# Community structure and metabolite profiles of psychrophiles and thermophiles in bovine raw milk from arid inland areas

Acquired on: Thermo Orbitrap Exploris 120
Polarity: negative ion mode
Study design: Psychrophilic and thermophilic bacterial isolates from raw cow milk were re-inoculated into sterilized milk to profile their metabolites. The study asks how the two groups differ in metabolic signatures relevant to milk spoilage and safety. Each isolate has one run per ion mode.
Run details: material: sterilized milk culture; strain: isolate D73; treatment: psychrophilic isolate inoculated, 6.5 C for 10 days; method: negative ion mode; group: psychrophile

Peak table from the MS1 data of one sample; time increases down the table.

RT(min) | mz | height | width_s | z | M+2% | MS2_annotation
6.55 | 919.1993 | 2.3e5 | 11 | 1 | - |
6.56 | 981.2085 | 1.3e6 | 3 | 1 | - |
6.56 | 233.9885 | 9.4e5 | 2 | 1 | 64 |
6.56 | 663.1588 | 2.5e5 | 6 | 1 | - |
6.57 | 199.1706 | 9.6e5 | 2 | 1 | - |
6.57 | 447.1831 | 8.5e5 | 2 | 1 | 43 |
6.57 | 474.2022 | 7.9e5 | 2 | 1 | 16 |
6.57 | 492.3433 | 2.8e5 | 40 | - | - |
6.57 | 587.1263 | 2.3e5 | 43 | 1 | - |
6.57 | 457.2120 | 1.1e6 | 2 | 1 | 11 |
6.57 | 393.1957 | 1.0e6 | 2 | 1 | 11 |
6.57 | 419.0512 | 4.6e5 | 3 | 1 | 19 |
6.57 | 411.2048 | 3.2e5 | 2 | 1 | - |
6.57 | 647.0925 | 2.8e5 | 51 | - | - |
6.58 | 353.2125 | 2.6e6 | 2 | 1 | 3 |
6.60 | 715.2926 | 3.4e6 | 2 | 1 | 14 |
6.60 | 100.9338 | 9.3e5 | 2 | - | - |
6.60 | 371.0663 | 8.0e5 | 3 | 1 | 20 |
6.60 | 833.2296 | 2.1e5 | 2 | 1 | - |
6.61 | 132.9004 | 2.7e5 | 28 | - | - |
6.61 | 134.8949 | 4.6e6 | 17 | - | - |
6.61 | 471.3485 | 9.4e5 | 2 | 1 | - |
6.62 | 100.9338 | 1.0e6 | 3 | - | - |
6.62 | 135.8950 | 5.4e5 | 29 | - | - |
6.62 | 791.1831 | 3.0e5 | 5 | 1 | - |
6.62 | 269.2490 | 3.5e5 | 6 | 1 | - |
6.65 | 855.1951 | 2.9e5 | 6 | 1 | - |
6.66 | 415.2315 | 2.7e5 | 2 | 1 | - |
6.66 | 443.2469 | 3.8e5 | 7 | 1 | - |
6.66 | 919.2071 | 3.2e5 | 5 | 1 | - |
6.67 | 299.2596 | 1.5e6 | 4 | 1 | - |
6.68 | 517.3547 | 2.2e5 | 3 | 1 | - |
6.69 | 471.3485 | 1.2e6 | 3 | 1 | 6 |
6.69 | 983.2186 | 2.4e5 | 5 | - | - |
6.69 | 134.8949 | 4.3e6 | 7 | - | - |
6.69 | 136.8919 | 1.6e6 | 37 | - | - |
6.69 | 567.3372 | 2.2e5 | 3 | 1 | - |
6.70 | 762.5317 | 3.2e5 | 20 | - | - |
6.70 | 985.1995 | 2.2e5 | 3 | - | - |
6.71 | 165.0411 | 1.4e7 | 3 | 1 | 6 |
6.71 | 166.0406 | 1.5e6 | 2 | 1 | - |
6.71 | 149.0098 | 1.2e6 | 3 | - | - |
6.71 | 387.0976 | 8.7e5 | 3 | 1 | 19 |
6.71 | 433.1033 | 8.4e5 | 3 | 1 | 25 |
6.71 | 269.2126 | 4.0e5 | 3 | - | - |
6.71 | 423.0744 | 3.9e5 | 3 | 1 | 52 |
6.71 | 618.4420 | 3.4e5 | 3 | - | - |
6.71 | 477.3624 | 6.1e6 | 2 | 1 | 4 |
6.71 | 659.2300 | 4.6e5 | 2 | 1 | - | C40H35O9-
6.72 | 772.5593 | 1.2e6 | 20 | 1 | - | C42H78NO11-
6.72 | 465.3049 | 2.2e6 | 2 | 1 | - |
6.72 | 653.4220 | 3.6e5 | 3 | 1 | - |
6.73 | 647.4322 | 4.6e5 | 2 | - | - |
6.73 | 475.3468 | 1.0e6 | 2 | 1 | - |
6.74 | 713.2770 | 3.9e6 | 2 | 1 | - | C44H41O9-
6.74 | 403.3069 | 1.3e6 | 5 | 1 | - |
6.74 | 604.4265 | 5.4e5 | 2 | 1 | - |
6.74 | 562.4151 | 2.9e5 | 2 | 1 | - |
6.74 | 831.2124 | 2.5e5 | 2 | 1 | - |
6.74 | 619.4216 | 3.8e5 | 9 | 1 | - |
6.74 | 472.2412 | 2.2e5 | 30 | - | - |
6.75 | 205.1600 | 4.4e5 | 2 | - | - |
6.75 | 283.1708 | 3.0e5 | 2 | - | - |
6.75 | 822.5792 | 2.9e5 | 13 | 1 | - |
6.75 | 369.1594 | 3.6e6 | 46 | - | - |
6.75 | 425.1973 | 2.8e5 | 9 | - | - |
6.76 | 858.6798 | 9.9e5 | 18 | - | - |
6.76 | 680.4426 | 6.3e5 | 2 | 1 | - |
6.76 | 381.2076 | 2.7e5 | 3 | - | - |
6.76 | 459.2793 | 2.7e5 | 21 | - | - |
6.76 | 479.3205 | 2.6e6 | 4 | 1 | - |
6.77 | 606.4423 | 8.2e5 | 3 | 1 | - |
6.77 | 593.3357 | 3.8e5 | 2 | 1 | - |
6.77 | 295.2283 | 3.5e5 | 3 | - | - |
6.77 | 325.2176 | 2.0e5 | 2 | - | - |
6.77 | 371.2232 | 5.3e5 | 2 | 1 | - |
6.77 | 687.3828 | 2.2e5 | 2 | - | - |
6.78 | 250.1452 | 3.0e6 | 2 | 1 | - |
6.78 | 588.4314 | 1.7e6 | 3 | 1 | 8 |
6.78 | 547.3297 | 3.5e5 | 2 | 1 | - |
6.78 | 511.3468 | 9.2e5 | 2 | 1 | - |
6.78 | 700.5305 | 4.1e5 | 19 | - | - |
6.79 | 311.2021 | 1.1e6 | 2 | 1 | - |
6.79 | 831.6606 | 7.0e5 | 18 | 1 | - |
6.79 | 467.3204 | 3.7e5 | 2 | 1 | - |
6.79 | 313.2753 | 2.7e5 | 8 | - | - |
6.79 | 648.4523 | 2.3e5 | 1 | - | - |
6.79 | 377.2976 | 2.2e5 | 7 | - | - |
6.79 | 576.4313 | 6.3e6 | 2 | 1 | 7 |
6.79 | 857.6763 | 1.8e6 | 19 | - | - | SM 42:2;O2, C47H93N2O6P [M+HCOO]-
6.79 | 830.5931 | 1.3e6 | 19 | - | - | PC 36:2, C44H84NO8P [M+HCOO]-
6.79 | 551.3421 | 9.6e5 | 2 | 1 | - |
6.79 | 592.3687 | 6.2e5 | 2 | 1 | - |
6.79 | 834.6165 | 4.9e5 | 18 | - | - |
6.79 | 331.2679 | 2.6e5 | 22 | - | - |
6.79 | 591.4646 | 2.4e5 | 8 | 1 | - |
6.80 | 832.6089 | 3.0e6 | 19 | - | - | C45H87NO10P-
6.80 | 715.2924 | 1.3e6 | 2 | 1 | 13 |
6.80 | 858.6238 | 5.3e5 | 18 | 1 | - |
6.80 | 805.5805 | 5.1e5 | 18 | 1 | - |
6.80 | 604.4264 | 3.4e5 | 2 | - | - |
6.80 | 397.3691 | 2.9e5 | 10 | - | - |
6.80 | 509.3309 | 2.7e5 | 2 | - | - |
6.80 | 726.5475 | 2.6e5 | 14 | - | - |
6.80 | 447.2186 | 2.5e5 | 15 | - | - |
6.80 | 531.4274 | 8.6e5 | 9 | 1 | - |
6.80 | 706.4582 | 3.0e5 | 2 | - | - |
6.80 | 377.2479 | 2.3e5 | 5 | - | - |
6.80 | 814.5613 | 2.1e5 | 15 | - | - |
6.81 | 116.9287 | 1.6e7 | 5 | - | - |
6.81 | 201.0407 | 4.3e5 | 20 | - | - |
6.82 | 297.2438 | 1.8e6 | 4 | 1 | - |
6.82 | 833.6122 | 1.5e6 | 22 | - | - |
6.82 | 804.5774 | 9.8e5 | 18 | - | - |
6.82 | 831.5969 | 7.4e5 | 18 | - | - |
6.82 | 730.5422 | 6.3e5 | 23 | - | - | PE 35:1, C40H78NO8P [M-H]-
6.82 | 859.6851 | 4.3e5 | 18 | - | - |
6.82 | 409.2452 | 3.9e5 | 29 | - | - |
6.82 | 353.3065 | 2.6e5 | 9 | - | - |
6.82 | 731.4752 | 2.4e5 | 20 | - | - |
6.82 | 445.2220 | 5.9e5 | 19 | - | - |
6.83 | 618.4420 | 9.0e5 | 2 | 1 | - |
6.83 | 694.4569 | 8.6e5 | 2 | - | - |
6.83 | 695.4661 | 6.7e5 | 10 | 1 | - |
6.83 | 118.9271 | 6.0e5 | 7 | - | - |
6.83 | 555.3734 | 2.2e5 | 2 | - | - |
6.83 | 347.1718 | 2.4e7 | 2 | 1 | 6 |
6.83 | 301.1664 | 2.9e6 | 2 | 1 | 6 |
6.83 | 546.4205 | 2.1e6 | 2 | 1 | 6 |
6.83 | 337.1433 | 1.5e6 | 3 | 1 | 38 |
6.83 | 729.5452 | 5.5e5 | 33 | - | - | PA 38:1, C41H79O8P [M-H]-
6.83 | 323.1718 | 4.1e5 | 3 | - | - |
6.83 | 603.3407 | 3.1e5 | 2 | - | - |
6.84 | 716.5250 | 3.3e5 | 14 | - | - |
6.84 | 731.5455 | 2.4e5 | 22 | - | - |
6.84 | 491.3227 | 1.5e6 | 2 | 1 | - |
6.84 | 652.4115 | 3.9e5 | 2 | 1 | - |
6.84 | 586.4159 | 2.7e5 | 2 | - | - |
6.84 | 421.2637 | 2.1e5 | 2 | 2 | - |
6.85 | 861.5507 | 3.0e5 | 18 | - | - |
6.86 | 725.4972 | 2.2e5 | 8 | - | - |
6.87 | 548.3998 | 5.2e6 | 2 | 1 | 7 |
6.87 | 368.2473 | 5.3e5 | 46 | - | - |
6.87 | 395.3897 | 4.9e5 | 31 | - | - |
6.87 | 551.3091 | 3.2e5 | 6 | 1 | - |
6.87 | 742.5440 | 4.1e5 | 24 | 1 | - |
6.87 | 766.5399 | 2.6e5 | 18 | - | - |
6.87 | 688.4928 | 2.3e5 | 12 | - | - |
6.87 | 602.4472 | 5.5e6 | 3 | 1 | 8 |
6.87 | 671.4672 | 1.6e6 | 29 | 1 | - | PA 34:2, C37H69O8P [M-H]-
6.87 | 456.2529 | 1.0e6 | 31 | - | - |
6.87 | 733.5039 | 9.9e5 | 37 | - | - | PG 33:1, C39H75O10P [M-H]-
6.87 | 369.3377 | 6.9e5 | 31 | 1 | - | C23H45O3-
6.87 | 481.3332 | 6.1e5 | 5 | 1 | 24 |
6.87 | 355.3219 | 6.0e5 | 30 | - | - |
6.87 | 767.5620 | 4.9e5 | 37 | - | - |
6.87 | 609.4054 | 3.3e5 | 2 | 1 | - |
6.87 | 116.9322 | 2.9e5 | 2 | - | - |
6.87 | 377.3050 | 2.8e5 | 15 | - | - |
6.87 | 735.5197 | 2.7e5 | 10 | - | - |
6.87 | 802.5616 | 2.5e5 | 19 | - | - |
6.87 | 833.5202 | 2.0e5 | 28 | - | - |
6.88 | 287.0447 | 2.1e5 | 39 | - | - |
6.88 | 546.3847 | 2.1e5 | 2 | - | - |
6.88 | 299.2020 | 1.4e6 | 2 | 1 | - |
6.88 | 730.4707 | 4.8e5 | 22 | - | - |
6.88 | 395.1900 | 4.1e5 | 2 | - | - |
6.89 | 647.4677 | 8.1e5 | 22 | - | - |
6.89 | 631.4778 | 7.2e5 | 2 | 1 | - |
6.89 | 714.6250 | 4.9e5 | 32 | - | - |
6.89 | 669.4517 | 3.8e5 | 28 | - | - |
6.89 | 603.3919 | 3.2e5 | 6 | - | - |
6.89 | 492.3437 | 2.4e5 | 16 | - | - |
6.89 | 525.3622 | 2.0e5 | 1 | - | - |
6.89 | 723.4777 | 5.3e5 | 15 | - | - |
6.89 | 707.4883 | 4.5e5 | 16 | - | - |
6.89 | 547.3652 | 3.5e5 | 3 | 1 | - |
6.89 | 697.4832 | 3.3e5 | 20 | - | - |
6.89 | 681.5099 | 2.3e5 | 34 | - | - |
6.89 | 410.2965 | 2.1e5 | 3 | 2 | - |
6.89 | 700.4961 | 2.1e5 | 28 | - | - |
6.90 | 493.3363 | 9.5e6 | 2 | 1 | 4 |
6.90 | 673.4822 | 1.3e6 | 29 | - | - | PA 34:1, C37H71O8P [M-H]-
6.90 | 620.4577 | 1.2e6 | 4 | 1 | - |
6.90 | 734.5072 | 5.1e5 | 14 | - | - |
6.90 | 714.5097 | 4.5e5 | 18 | - | - |
6.90 | 929.6065 | 3.5e5 | 28 | - | - |
6.90 | 783.5922 | 2.3e5 | 19 | - | - |
6.90 | 846.6593 | 2.0e5 | 7 | - | - |
6.90 | 590.4474 | 4.1e6 | 3 | 1 | 6 | C32H64NO6S-
6.91 | 730.9717 | 4.4e5 | 19 | - | - |
6.92 | 116.9287 | 2.6e7 | 7 | - | - |
6.92 | 455.2506 | 3.4e6 | 34 | - | - |
6.92 | 632.4574 | 2.3e6 | 3 | 1 | - |
6.92 | 405.3041 | 6.9e5 | 14 | 1 | - |
6.92 | 699.4999 | 3.8e5 | 30 | - | - |
6.92 | 675.4921 | 3.5e5 | 11 | - | - |
6.92 | 457.2489 | 2.9e5 | 20 | - | - |
6.92 | 643.1988 | 2.8e5 | 3 | - | - |
6.92 | 377.2976 | 2.4e5 | 5 | - | - |
